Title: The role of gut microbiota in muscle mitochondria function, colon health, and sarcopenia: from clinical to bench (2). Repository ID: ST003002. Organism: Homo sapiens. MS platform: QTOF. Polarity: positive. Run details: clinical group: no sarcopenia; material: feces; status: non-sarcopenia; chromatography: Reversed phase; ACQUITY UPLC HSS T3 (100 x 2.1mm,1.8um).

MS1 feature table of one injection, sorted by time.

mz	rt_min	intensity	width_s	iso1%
125.026	1.35	7.4e2	55	-
143.019	1.35	5.9e2	40	-
157.097	1.35	4.2e2	3	-
245.205	1.35	5.5e2	5	-
242.113	1.35	4.2e2	8	-
243.083	1.35	4.1e2	3	-
237.087	1.36	6.4e2	5	-
210.112	1.36	4.0e2	4	-
127.956	1.36	3.4e2	6	-
199.108	1.36	3.2e2	5	-
283.129	1.36	3.1e2	3	-
266.114	1.37	2.7e2	11	-
81.045	1.37	2.5e2	4	-
187.155	1.38	6.5e2	6	-
136.039	1.38	6.1e2	3	-
275.108	1.38	3.4e2	3	-
169.097	1.38	2.9e2	3	-
101.060	1.38	2.6e2	2	-
375.187	1.39	2.6e2	3	-
229.118	1.40	3.3e2	2	-
111.044	1.40	3.3e2	6	-
181.026	1.40	3.7e2	3	-
182.090	1.40	3.7e2	4	-
123.055	1.41	6.0e2	6	-
258.145	1.41	3.7e2	9	-
115.953	1.41	2.4e2	3	-
390.176	1.42	6.9e2	3	-
146.081	1.42	2.8e2	3	-
141.040	1.43	8.6e2	55	-
253.093	1.43	6.4e2	4	-
127.050	1.43	6.2e2	4	-
177.948	1.43	4.6e2	107	-
168.064	1.43	3.9e2	3	-
84.996	1.43	2.8e2	6	-
160.108	1.44	6.9e2	7	-
178.986	1.44	3.1e2	3	-
275.075	1.45	9.6e2	4	-
291.048	1.45	6.5e2	4	-
225.018	1.45	4.2e2	2	-
300.145	1.45	3.9e2	7	-
159.029	1.45	4.6e2	4	-
170.076	1.45	4.3e2	4	-
110.035	1.45	4.0e2	7	-
94.041	1.45	3.8e2	13	-
224.127	1.46	4.4e2	9	-
126.999	1.47	4.2e2	22	-
151.097	1.47	3.0e2	3	-
84.000	1.47	2.4e2	5	-
173.078	1.48	5.6e2	4	-
140.081	1.48	3.0e2	3	-
239.137	1.49	9.4e2	9	-
135.030	1.49	6.9e2	5	-
126.022	1.49	5.6e2	76	-
290.086	1.49	5.4e2	5	-
306.060	1.49	3.3e2	4	-
182.067	1.50	5.6e2	6	-
311.123	1.50	5.3e2	7	-
150.077	1.50	3.5e2	3	-
221.129	1.50	3.0e2	3	-
190.988	1.50	2.7e2	3	-
254.161	1.50	1.2e3	8	-
141.005	1.50	2.8e2	2	-
158.118	1.51	4.3e2	5	-
348.175	1.51	4.2e2	9	-
189.992	1.51	3.3e2	25	-
180.138	1.52	7.5e2	9	-
158.081	1.52	4.4e2	10	-
294.145	1.54	3.1e2	3	-
205.969	1.54	5.5e2	3	-
287.972	1.54	3.3e2	3	-
329.127	1.55	5.0e2	9	-
146.060	1.55	4.7e2	5	-
337.172	1.55	4.1e2	3	-
248.023	1.55	2.9e2	2	-
187.064	1.56	1.1e3	105	-
91.015	1.56	4.1e2	34	-
192.066	1.56	3.4e2	5	-
246.996	1.57	4.0e2	3	-
107.967	1.57	2.7e2	3	-
70.981	1.58	1.0e3	34	-
242.114	1.58	5.2e2	5	-
127.050	1.58	3.5e2	2	-
148.040	1.58	3.2e2	5	-
91.055	1.58	3.0e2	4	-
100.076	1.59	8.6e2	8	-
220.137	1.59	3.9e2	5	-
84.000	1.59	3.2e2	6	-
264.089	1.59	2.7e2	2	-
166.050	1.59	9.2e2	8	-
102.969	1.59	8.1e2	47	-
120.081	1.59	3.5e2	7	-
173.129	1.59	2.6e2	3	-
267.134	1.60	7.4e2	7	-
387.125	1.60	4.4e2	4	-
376.171	1.60	3.9e2	6	-
53.020	1.61	6.6e2	66	-
214.119	1.61	3.7e2	6	-
180.101	1.62	9.3e2	7	-
272.937	1.62	3.6e2	15	-
150.091	1.62	2.3e2	4	-
